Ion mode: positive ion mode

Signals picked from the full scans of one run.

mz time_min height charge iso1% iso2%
139.023 0.08 1.4e1 - - -
142.965 0.15 1.6e1 - - -
158.006 0.16 2.1e1 - - -
111.030 0.16 1.2e1 - - -
107.952 0.21 1.2e1 - - -
111.032 0.26 9.1e0 - - -
114.972 0.27 9.8e0 - - -
118.945 0.28 1.4e1 - - -
158.006 0.31 1.6e1 - - -
128.955 0.33 4.4e1 - - -
142.967 0.36 1.3e1 - - -
258.884 0.37 1.5e1 - - -
114.974 0.37 1.3e1 - - -
145.933 0.39 2.6e1 - - -
139.966 0.40 1.2e1 - - -
111.025 0.45 1.2e1 - - -
135.949 0.46 1.5e1 - - -
182.970 0.47 1.3e1 - - -
117.936 0.48 2.5e1 - - -
158.006 0.48 1.5e1 - - -
114.971 0.52 9.7e0 - - -
135.952 0.53 1.2e1 - - -
102.015 0.53 9.1e0 - - -
118.946 0.56 1.4e1 - - -
130.971 0.57 3.7e1 - - -
107.956 0.57 1.0e1 - - -
154.977 0.58 9.7e0 - - -
195.919 0.59 1.1e1 - - -
186.964 0.60 2.7e1 - - -
142.970 0.60 1.6e1 - - -
139.970 0.60 1.0e1 - - -
112.959 0.60 1.0e1 - - -
117.937 0.62 2.2e1 - - -
111.032 0.62 1.0e1 - - -
135.952 0.63 1.0e1 - - -
143.965 0.65 2.2e1 - - -
146.169 0.68 4.3e1 - - -
102.023 0.69 1.4e1 - - -
441.877 0.70 4.5e1 - - -
610.894 0.70 3.8e1 - - -
129.031 0.70 3.5e1 - - -
445.842 0.70 2.9e1 - - -
222.911 0.70 2.1e1 - - -
226.913 0.70 1.3e1 - - -
105.967 0.70 1.0e1 - - -
269.952 0.71 4.7e1 - - -
256.947 0.71 4.5e1 - - -
555.861 0.71 4.4e1 - - -
133.002 0.71 3.5e1 - - -
611.891 0.71 3.1e1 - - -
232.930 0.71 2.7e1 - - -
446.835 0.71 2.6e1 - - -
497.911 0.71 2.3e1 - - -
712.788 0.71 1.9e1 - - -
482.862 0.71 1.8e1 - - -
110.269 0.71 1.8e1 - - -
727.849 0.71 1.6e1 - - -
872.810 0.71 1.0e1 - - -
710.822 0.71 1.0e1 - - -
828.807 0.71 9.4e0 - - -
300.904 0.72 3.6e1 - - -
123.044 0.72 3.3e1 - - -
613.886 0.72 3.2e1 - - -
105.006 0.72 3.1e1 - - -
301.901 0.72 2.8e1 - - -
558.847 0.72 2.1e1 - - -
752.861 0.72 1.6e1 - - -
422.888 0.72 1.3e1 - - -
153.950 0.72 9.1e0 - - -
153.040 0.73 2.6e1 - - -
368.888 0.73 1.9e1 - - -
329.897 0.73 1.4e1 - - -
265.937 0.74 2.6e1 - - -
997.525 0.77 4.9e1 - - -
955.552 0.78 4.7e1 - - -
1157.462 0.78 3.9e1 - - -
1451.331 0.78 3.3e1 - - -
1007.512 0.79 4.9e1 - - -
1167.443 0.79 4.9e1 - - -
1004.496 0.79 4.8e1 - - -
1464.301 0.79 4.5e1 - - -
1366.362 0.79 4.1e1 - - -
1328.382 0.79 3.8e1 - - -
1201.445 0.79 3.2e1 - - -
364.798 0.79 5.1e1 - - -
1334.376 0.79 4.9e1 - - -
1093.469 0.79 4.3e1 - - -
1128.450 0.79 3.8e1 - - -
1119.466 0.79 3.4e1 - - -
120.068 0.85 4.9e1 - - -
322.971 0.85 1.6e1 - - -
130.966 0.86 1.5e1 - - -
221.026 0.86 1.2e1 - - -
220.031 0.86 8.1e0 - - -
118.088 0.87 3.8e1 - - -
203.055 0.87 2.4e1 - - -
249.039 0.89 4.0e1 - - -
591.044 0.90 2.8e1 - - -
166.921 0.90 1.4e1 - - -
281.050 0.90 8.7e0 - - -
202.953 0.90 1.4e1 - - -
161.098 0.93 5.0e1 - - -
133.059 0.93 2.6e1 - - -
149.068 0.93 1.8e1 - - -
143.037 0.93 1.8e1 - - -
324.063 0.94 3.9e1 - - -
1226.374 0.94 2.3e1 - - -
109.030 0.95 4.2e1 - - -
1080.281 0.95 4.1e1 - - -
115.043 0.95 3.4e1 - - -
157.018 0.95 3.4e1 - - -
204.091 0.95 3.0e1 - - -
1649.497 0.95 1.5e1 - - -
134.047 0.96 3.9e1 - - -
414.050 0.96 3.8e1 - - -
189.042 0.96 3.7e1 - - -
152.062 0.96 2.9e1 - - -
631.156 0.96 2.2e1 - - -
174.080 0.96 3.9e1 - - -
146.096 0.96 2.7e1 - - -
721.097 0.96 1.1e1 - - -
797.137 0.97 4.0e1 - - -
337.091 0.97 2.9e1 - - -
265.019 0.98 4.1e1 - - -
531.070 0.98 3.4e1 - - -
1201.230 0.98 3.3e1 - - -
494.017 0.98 2.0e1 - - -
799.122 0.98 1.9e1 - - -
363.005 0.98 1.5e1 - - -
120.070 0.98 1.3e1 - - -
519.009 0.99 2.3e1 - - -
495.022 1.00 3.6e1 - - -
874.070 1.00 2.4e1 - - -
995.067 1.00 1.0e1 - - -
912.044 1.00 9.1e0 - - -
325.120 1.01 2.1e1 - - -
433.026 1.01 2.0e1 - - -
113.968 1.01 1.4e1 - - -
174.899 1.01 1.4e1 - - -
304.154 1.01 8.8e0 - - -
141.960 1.01 1.3e1 - - -
496.019 1.01 1.1e1 - - -
393.987 1.02 1.9e1 - - -
497.018 1.02 1.1e1 - - -
102.057 1.02 1.0e1 - - -
185.013 1.07 2.6e1 - - -
231.000 1.07 1.8e1 - - -
139.037 1.08 2.1e1 - - -
334.977 1.08 1.7e1 - - -
493.994 1.08 1.1e1 - - -
116.070 1.08 1.0e1 - - -
189.045 1.09 2.4e1 - - -
128.956 1.09 1.8e1 - - -
322.977 1.12 3.0e1 - - -
205.953 1.12 2.7e1 - - -
531.066 1.12 1.3e1 - - -
147.080 1.12 1.2e1 - - -
333.962 1.12 1.7e1 - - -
348.071 1.14 2.1e1 - - -
139.040 1.15 2.0e1 - - -
277.124 1.15 9.4e0 - - -
143.964 1.15 9.1e0 - - -
325.053 1.16 1.7e1 - - -
157.020 1.17 1.9e1 - - -
276.127 1.18 4.4e1 - - -
158.968 1.18 2.6e1 - - -
202.959 1.18 1.0e1 - - -
113.966 1.20 3.1e1 - - -
148.062 1.20 2.5e1 - - -
247.049 1.21 2.2e1 - - -
277.111 1.23 3.0e1 - - -
245.116 1.23 1.0e1 - - -
143.040 1.23 1.4e1 - - -
143.970 1.23 1.0e1 - - -
365.104 1.23 1.0e1 - - -
127.036 1.24 1.1e1 - - -
129.023 1.24 1.0e1 - - -
114.972 1.25 1.0e1 - - -
152.058 1.26 3.8e1 - - -
356.157 1.29 2.6e1 - - -
407.007 1.29 9.1e0 - - -
217.133 1.30 4.7e1 - - -
148.064 1.31 1.7e1 - - -
129.020 1.31 1.1e1 - - -
158.967 1.33 4.3e1 - - -
124.043 1.33 1.5e1 - - -
158.014 1.34 9.1e0 - - -
143.037 1.35 2.1e1 - - -
141.020 1.35 1.6e1 - - -
465.006 1.35 1.2e1 - - -
213.963 1.36 1.2e1 - - -
307.044 1.36 1.1e1 - - -
227.021 1.37 1.5e1 - - -
127.040 1.37 1.1e1 - - -
101.022 1.38 8.2e0 - - -
104.110 1.40 2.1e1 - - -
130.970 1.41 3.0e1 - - -
104.055 1.42 3.7e1 - - -
113.966 1.42 2.7e1 - - -
128.955 1.42 2.7e1 - - -
152.062 1.42 1.3e1 - - -
102.057 1.42 9.1e0 - - -
175.029 1.43 1.1e1 - - -
189.041 1.45 1.8e1 - - -
257.952 1.46 2.2e1 - - -
227.019 1.48 4.6e1 - - -
228.056 1.48 3.4e1 - - -
440.988 1.50 4.8e1 - - -
406.151 1.50 2.9e1 - - -
147.032 1.50 2.7e1 - - -
187.109 1.50 2.5e1 - - -
673.184 1.50 1.7e1 - - -
111.009 1.51 4.8e1 - - -
409.022 1.51 4.5e1 - - -
201.959 1.51 3.2e1 - - -
215.021 1.51 2.6e1 - - -
294.063 1.51 1.2e1 - - -
314.977 1.51 1.1e1 - - -
229.159 1.51 4.8e1 - - -
348.073 1.51 3.4e1 - - -
188.102 1.53 1.7e1 - - -
148.067 1.53 1.2e1 - - -
364.070 1.53 9.1e0 - - -
114.974 1.55 1.2e1 - - -
158.967 1.56 4.5e1 - - -
153.046 1.58 1.6e1 - - -
128.955 1.59 2.9e1 - - -
130.053 1.59 2.8e1 - - -
104.109 1.59 8.4e0 - - -
158.005 1.61 1.0e1 - - -
228.970 1.62 3.3e1 - - -
211.967 1.62 1.9e1 - - -
170.086 1.63 1.3e1 - - -
114.970 1.65 1.0e1 - - -
143.031 1.65 9.1e0 - - -
147.051 1.66 1.3e1 - - -
124.053 1.67 2.5e1 - - -
128.953 1.69 2.6e1 - - -
323.079 1.70 1.7e1 - - -
117.939 1.71 1.6e1 - - -
121.068 1.72 2.2e1 - - -
182.086 1.72 1.8e1 - - -
147.046 1.73 1.3e1 - - -
130.973 1.74 2.8e1 - - -
278.573 1.74 8.9e0 - - -
143.965 1.78 1.7e1 - - -
139.033 1.80 1.4e1 - - -
643.173 1.81 4.6e1 1 18 -
322.591 1.81 3.5e1 - - -
514.125 1.81 3.1e1 - - -
385.089 1.82 1.9e1 - - -
130.969 1.83 3.5e1 - - -
688.130 1.83 1.4e1 - - -
128.953 1.85 3.0e1 - - -
229.159 1.86 4.6e1 - - -
668.092 1.87 9.1e0 - - -
119.051 1.88 4.8e1 - - -
667.070 1.88 3.3e1 - - -
275.564 1.88 2.4e1 - - -
381.092 1.88 2.1e1 - - -
666.079 1.89 4.9e1 - - -
298.567 1.89 4.8e1 - - -
538.135 1.89 4.2e1 - - -
189.962 1.89 3.3e1 - - -
213.979 1.89 2.9e1 - - -
184.084 1.89 1.1e1 - - -
217.958 1.89 3.1e1 - - -
219.143 1.89 2.8e1 - - -
279.101 1.90 1.0e1 - - -
241.159 1.91 3.4e1 - - -
361.001 1.91 1.3e1 - - -
189.003 1.91 1.3e1 - - -
170.049 1.93 3.5e1 - - -
233.150 1.93 2.1e1 - - -
158.005 1.93 1.6e1 - - -
159.029 1.93 1.0e1 - - -
169.017 1.94 3.4e1 - - -
111.030 1.96 1.5e1 - - -
133.108 1.97 4.5e1 - - -
145.934 1.98 1.0e1 - - -
270.110 2.00 3.2e1 - - -
158.006 2.01 1.7e1 - - -
114.972 2.01 1.2e1 - - -
115.967 2.01 9.1e0 - - -
128.956 2.02 3.6e1 - - -
130.967 2.02 2.4e1 - - -
139.028 2.02 1.3e1 - - -
116.071 2.04 2.3e1 - - -
136.068 2.05 1.3e1 - - -
145.932 2.07 1.0e1 - - -
229.161 2.10 2.5e1 - - -
241.159 2.10 2.3e1 - - -
113.964 2.12 4.4e1 - - -
158.009 2.13 1.9e1 - - -
130.013 2.15 1.0e1 - - -
102.014 2.16 1.1e1 - - -
141.964 2.17 4.8e1 - - -
348.143 2.17 9.1e0 - - -
111.021 2.18 1.5e1 - - -
111.989 2.18 1.1e1 - - -
141.961 2.20 4.6e1 - - -
203.087 2.22 1.4e1 - - -
221.101 2.22 1.1e1 - - -
128.955 2.22 4.4e1 - - -
114.974 2.22 1.8e1 - - -
158.005 2.24 2.3e1 - - -
269.120 2.24 2.3e1 - - -
115.966 2.24 1.0e1 - - -
145.932 2.25 1.0e1 - - -
117.937 2.25 1.0e1 - - -
158.009 2.27 2.0e1 - - -
130.970 2.29 4.9e1 - - -
112.958 2.29 1.2e1 - - -
189.127 2.33 2.6e1 - - -
102.017 2.33 9.8e0 - - -
162.028 2.35 8.5e0 - - -
139.037 2.36 1.4e1 - - -
115.965 2.38 1.2e1 - - -
217.158 2.39 3.7e1 - - -
110.019 2.41 1.0e1 - - -
158.003 2.42 2.0e1 - - -
114.972 2.42 1.6e1 - - -
328.198 2.43 2.3e1 - - -
121.084 2.43 1.3e1 - - -
112.957 2.44 1.2e1 - - -
307.084 2.45 1.0e1 - - -
281.115 2.46 9.1e0 - - -
111.975 2.49 1.2e1 - - -
130.973 2.49 4.3e1 - - -
141.962 2.49 4.3e1 - - -
128.954 2.50 4.3e1 - - -
102.017 2.50 1.1e1 - - -
318.215 2.50 8.2e0 - - -
116.075 2.51 1.5e1 - - -
452.168 2.51 1.4e1 - - -
158.007 2.52 2.3e1 - - -
111.990 2.54 9.1e0 - - -
149.061 2.55 3.8e1 1 14 -
103.056 2.55 3.7e1 1 8 -
107.051 2.55 2.0e1 1 10 -
114.974 2.57 1.0e1 - - -
434.164 2.58 2.0e1 - - -
182.977 2.60 9.1e0 - - -
338.089 2.61 1.3e1 - - -
112.959 2.62 1.3e1 - - -
114.968 2.62 8.6e0 - - -
200.144 2.64 1.2e1 - - -
370.000 2.66 3.9e1 1 33 -
145.931 2.66 1.2e1 - - -
114.977 2.68 1.1e1 - - -
165.060 2.68 1.1e1 - - -
117.939 2.69 1.3e1 - - -
112.014 2.70 9.1e0 - - -
114.974 2.71 1.4e1 - - -
114.974 2.72 1.4e1 - - -
158.009 2.73 2.4e1 - - -
201.130 2.73 1.1e1 - - -
132.104 2.73 9.1e0 - - -
169.980 2.77 1.0e1 - - -
139.030 2.77 1.0e1 - - -
308.093 2.78 4.7e1 - - -
159.032 2.78 2.4e1 - - -
422.164 2.78 1.1e1 - - -
120.085 2.80 1.1e1 - - -
254.095 2.85 1.4e1 - - -
102.013 2.85 1.3e1 - - -
143.970 2.86 9.1e0 - - -
128.954 2.87 4.5e1 - - -
231.171 2.91 2.4e1 - - -
139.028 2.91 8.5e0 - - -
102.018 2.92 1.0e1 - - -
314.187 2.93 1.8e1 - - -
135.105 2.93 3.3e1 - - -
110.017 2.94 1.3e1 - - -
229.156 2.95 1.4e1 - - -
139.023 2.95 9.1e0 - - -
130.970 2.96 4.9e1 - - -
115.966 2.96 1.0e1 - - -
158.004 2.97 2.6e1 - - -
359.224 2.98 1.2e1 - - -
154.973 2.98 9.1e0 - - -
117.940 2.99 1.1e1 - - -
102.013 2.99 1.3e1 - - -
145.934 3.00 1.3e1 - - -
112.960 3.01 9.1e0 - - -
146.061 3.02 1.3e1 - - -
110.019 3.03 1.0e1 - - -
112.019 3.03 9.1e0 - - -
111.021 3.04 2.6e1 - - -
186.957 3.04 2.3e1 - - -
139.028 3.04 1.2e1 - - -
100.509 3.04 9.1e0 - - -
117.964 3.04 9.1e0 - - -
130.013 3.05 1.1e1 - - -
501.127 3.06 5.0e1 - - -
141.962 3.07 4.2e1 - - -
169.975 3.07 1.0e1 - - -
112.014 3.08 1.1e1 - - -
143.962 3.08 1.0e1 - - -
231.175 3.09 3.9e1 - - -
